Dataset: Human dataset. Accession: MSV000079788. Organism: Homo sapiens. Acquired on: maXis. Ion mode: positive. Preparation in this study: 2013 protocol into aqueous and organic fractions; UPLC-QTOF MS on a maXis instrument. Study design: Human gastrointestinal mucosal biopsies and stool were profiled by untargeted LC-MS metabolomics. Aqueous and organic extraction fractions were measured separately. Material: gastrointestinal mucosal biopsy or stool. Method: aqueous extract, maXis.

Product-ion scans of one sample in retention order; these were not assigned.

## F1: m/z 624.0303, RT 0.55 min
393.9678   3
455.9849   2
475.9910   3
477.9861   5
540.0034   11
558.0136   4
622.0282   100
624.0307   2

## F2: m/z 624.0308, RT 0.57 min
331.9515   2
393.9681   3
455.9846   3
475.9915   3
477.9868   5
540.0032   12
558.0134   4
622.0281   100
624.0302   2

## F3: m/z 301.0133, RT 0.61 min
107.0589   12
108.0671   46
129.0994   10
130.0846   7
159.0780   10
169.0612   16
170.0682   9
185.0809   77
186.0885   100
187.0922   9
204.0311   46
204.1347   9
206.0265   6
219.0398   12
221.0572   64
222.0583   11
223.0556   18
224.0584   7

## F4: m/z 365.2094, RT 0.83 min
129.1006   52
130.0862   37
141.1013   53
147.1120   78
157.0968   50
167.0820   32
169.0975   25
173.1256   21
185.0911   57
185.1635   65
195.0746   17
210.1223   22
244.1232   17
245.1105   21
256.1271   19
262.1387   100
284.1204   54
333.1701   52

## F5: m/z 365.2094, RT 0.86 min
129.1018   37
130.0856   38
141.1012   30
147.1125   35
157.0960   85
167.0802   19
169.0953   32
184.1080   17
185.0908   43
185.1628   49
212.1349   14
213.1575   16
244.1288   14
256.1287   21
262.1390   100
263.1418   22
284.1224   44
333.1743   43

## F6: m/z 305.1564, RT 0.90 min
112.0525   13
116.0727   13
130.0999   11
130.1226   16
156.0812   11
159.1142   25
169.0627   12
175.0543   11
179.0356   14
180.9335   11
186.0791   11
197.8906   11
215.1491   11
223.0597   19
231.1212   12
247.0989   16
247.1234   11
305.1547   100

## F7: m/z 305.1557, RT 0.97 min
120.0789   9
126.0575   5
128.0764   5
130.1408   5
132.0800   8
135.0826   5
136.0737   5
140.8918   5
146.0198   5
157.1071   5
177.9115   5
179.0395   12
179.0647   5
185.0745   6
212.9506   5
237.0134   5
247.0946   6
305.1555   100

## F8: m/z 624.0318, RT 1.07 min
393.9688   3
413.9745   2
415.9703   2
455.9854   3
475.9920   3
477.9875   5
540.0046   13
558.0135   4
622.0284   100
624.0314   2

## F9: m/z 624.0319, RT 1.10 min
331.9514   2
393.9690   3
455.9859   3
475.9915   3
477.9878   6
540.0046   12
541.0071   2
558.0139   4
622.0286   100
624.0324   2

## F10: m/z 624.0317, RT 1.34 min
393.9689   3
413.9745   2
415.9704   2
455.9849   3
475.9909   3
477.9874   4
540.0047   12
558.0146   4
622.0287   100
624.0308   2

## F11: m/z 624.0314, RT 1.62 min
393.9689   3
455.9859   3
475.9913   3
477.9882   4
540.0045   11
558.0137   4
622.0284   100
624.0325   2

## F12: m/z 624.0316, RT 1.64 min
393.9682   3
413.9756   2
415.9707   2
455.9850   3
475.9920   3
477.9884   5
540.0043   11
558.0149   4
622.0287   100
624.0334   2

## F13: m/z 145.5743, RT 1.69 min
85.0414   38
99.0202   23
116.0537   21
117.0615   45
120.0471   22
128.0530   23
129.0094   23
130.0598   23
133.0480   27
136.0044   40
137.9953   23
139.0024   23
140.0163   29
141.0031   23
142.0574   23
143.0595   100
144.0667   63

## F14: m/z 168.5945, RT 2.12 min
98.0989   22
100.0216   31
116.0497   64
116.9658   23
117.0566   31
126.9541   25
127.0407   32
128.0486   57
129.0546   25
135.0272   25
136.0163   25
144.0678   37
147.0088   28
151.0171   98
153.0146   45
157.0762   37
163.0198   100
165.0174   38

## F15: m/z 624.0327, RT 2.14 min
393.9685   3
413.9749   2
415.9713   2
455.9854   3
475.9919   3
477.9874   6
540.0043   13
558.0146   4
622.0287   100
624.0315   2

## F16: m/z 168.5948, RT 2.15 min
98.0947   55
99.0578   32
112.1136   49
120.0537   40
127.0438   34
128.0474   37
131.9339   32
142.0547   33
143.0577   51
143.0923   47
144.0681   100
151.0193   74
155.0625   36
156.0665   33
163.0144   91
164.0224   56
165.0129   61
165.0691   60

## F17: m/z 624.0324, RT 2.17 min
393.9687   4
455.9846   3
475.9911   3
477.9877   6
540.0044   12
558.0155   5
622.0290   100
624.0323   2

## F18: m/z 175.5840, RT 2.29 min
45.9210   34
85.0411   38
89.0504   38
103.0300   80
111.0009   39
112.0084   36
116.0507   38
117.0547   84
128.9643   40
139.0008   42
141.0027   42
144.0663   100
147.0498   38
150.0198   39
151.0193   68
152.0210   44
163.0184   64
165.0154   36

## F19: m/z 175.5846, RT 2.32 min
85.0450   40
92.8971   53
97.0266   39
98.0942   59
106.9916   37
112.0336   37
115.9790   41
116.9658   35
126.0375   39
128.0468   47
136.0060   34
138.0105   48
145.0690   40
152.0277   55
162.0131   39
163.0186   100
168.0315   37
169.0731   47

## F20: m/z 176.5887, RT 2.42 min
89.9380   38
98.0356   38
103.0288   44
116.0489   60
133.9277   33
142.8498   42
143.0600   44
144.0679   73
151.0188   56
153.0121   43
153.0935   44
157.8994   34
163.0171   100
164.0129   40
164.0278   36
165.0187   56
169.0318   40
170.0852   38

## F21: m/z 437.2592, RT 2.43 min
112.0877   21
129.1016   77
130.0517   19
130.0877   34
147.1095   26
173.1249   21
195.1111   26
211.1550   28
240.1308   20
244.1592   20
253.1648   55
257.1571   23
258.1449   29
329.2300   19
339.2088   21
399.2326   100
400.2410   19
437.2620   26

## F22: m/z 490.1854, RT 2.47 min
129.1022   13
136.0626   20
148.0613   11
156.0725   14
158.1566   12
171.0716   11
173.0916   15
179.0348   15
212.1014   13
217.0806   17
247.0967   100
248.0992   22
249.0944   31
249.1500   12
313.6725   11
318.1747   24
338.1791   14
490.1801   18

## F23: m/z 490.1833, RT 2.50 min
129.1011   25
140.1424   14
147.0746   13
158.1506   12
173.1248   19
202.0828   16
213.1114   11
221.1381   10
232.1347   11
247.0995   100
248.0984   30
249.0938   29
255.1527   11
256.1269   11
259.0963   11
318.1717   14
355.2709   12
445.2300   12

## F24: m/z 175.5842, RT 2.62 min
98.0947   43
103.0306   27
104.0265   21
117.0582   22
127.9527   17
128.0488   16
132.0664   20
138.0098   42
143.0602   34
144.0676   100
150.0101   28
151.0180   27
162.0099   36
163.0176   64
165.0136   31
166.0288   28
167.0282   15
169.0757   35

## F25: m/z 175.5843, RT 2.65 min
85.0426   22
98.0953   28
103.0302   33
104.0272   28
117.0556   22
123.0004   18
138.0093   24
142.0561   19
143.0581   31
144.0675   100
150.0094   22
151.0154   46
162.0095   23
163.0170   82
165.0144   22
166.0280   32
169.0766   32
170.0838   25

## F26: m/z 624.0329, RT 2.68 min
393.9686   3
413.9752   2
455.9868   2
475.9915   2
477.9879   4
540.0047   10
558.0143   4
622.0287   100
624.0321   2

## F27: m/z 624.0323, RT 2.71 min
331.9525   2
393.9686   3
455.9864   3
475.9915   3
477.9871   5
540.0042   13
558.0148   4
622.0290   100
624.0331   2

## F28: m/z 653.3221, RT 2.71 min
120.0795   26
129.1013   9
136.0780   6
158.0901   6
175.1170   11
203.0976   8
221.1225   7
259.1065   11
259.1375   7
260.1370   7
276.1625   8
277.1121   11
317.1795   8
324.1747   6
360.1833   14
611.3002   6
635.3087   8
653.3234   100

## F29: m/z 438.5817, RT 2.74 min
102.0568   28
110.0718   52
129.1006   100
136.0749   44
141.1011   27
147.1132   28
155.1152   38
173.1276   30
185.1636   37
212.1356   31
225.1244   24
230.1158   30
240.1347   30
257.1624   33
284.1263   25
347.1827   30
380.1916   24
385.2249   32

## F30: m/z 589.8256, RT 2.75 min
106.0482   30
129.1018   100
141.1050   32
143.0808   26
159.1107   31
169.0961   24
213.0866   30
216.1360   38
238.1151   29
244.1636   61
245.1711   25
256.1289   47
297.1544   37
313.1819   28
355.1973   28
368.1911   37
442.2236   30
483.2809   29
